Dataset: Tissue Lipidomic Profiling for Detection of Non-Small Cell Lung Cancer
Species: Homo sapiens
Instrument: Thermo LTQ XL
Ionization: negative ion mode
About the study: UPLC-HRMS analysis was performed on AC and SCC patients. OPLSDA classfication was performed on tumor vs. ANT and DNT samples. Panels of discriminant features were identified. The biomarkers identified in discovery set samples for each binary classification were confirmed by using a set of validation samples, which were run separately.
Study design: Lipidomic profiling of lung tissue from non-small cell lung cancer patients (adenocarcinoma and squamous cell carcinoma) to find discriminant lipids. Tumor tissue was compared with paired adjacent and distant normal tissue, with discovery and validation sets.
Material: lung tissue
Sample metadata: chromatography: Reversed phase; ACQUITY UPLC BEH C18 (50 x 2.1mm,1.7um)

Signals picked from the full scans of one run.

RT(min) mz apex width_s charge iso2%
2.46 136.862 7.7e4 16 - -
2.48 133.998 5.6e5 9 - -
2.48 561.379 3.3e5 19 1 -
2.48 446.330 3.3e5 10 1 -
2.48 790.487 5.7e4 19 - -
2.48 698.439 5.2e4 20 - -
2.48 662.439 5.1e4 12 - -
2.48 146.960 4.3e4 9 - -
2.48 148.050 4.0e4 32 - -
2.50 472.346 2.3e5 10 1 -
2.50 157.050 4.3e4 9 - -
2.50 167.008 4.2e4 18 - -
2.50 228.063 4.1e4 16 - -
2.52 919.576 2.2e5 36 1 -
2.52 834.512 2.0e5 18 - -
2.52 876.525 7.9e4 28 - -
2.52 932.554 7.6e4 16 - -
2.52 759.502 6.8e4 10 - -
2.52 904.552 5.9e4 19 - -
2.52 694.407 5.3e4 12 - -
2.52 259.022 5.0e4 31 - -
2.52 491.319 4.7e4 13 - -
2.52 411.347 4.2e4 7 - -
2.52 578.346 3.7e4 9 - -
2.55 668.429 3.9e5 13 1 19
2.55 666.435 2.5e5 13 1 -
2.55 580.361 2.4e5 20 1 -
2.55 539.357 2.2e5 12 1 -
2.55 168.042 6.0e4 32 - -
2.55 185.081 4.3e4 32 - -
2.57 145.998 5.1e5 12 - -
2.57 891.520 4.1e5 25 1 -
2.57 873.511 1.3e5 7 - -
2.57 773.460 9.0e4 20 1 -
2.57 140.024 3.2e4 8 - -
2.59 133.998 5.2e5 11 - -
2.59 902.575 3.6e5 42 1 -
2.59 897.511 1.2e5 17 - -
2.59 582.413 1.1e5 15 1 -
2.59 846.548 4.7e4 24 - -
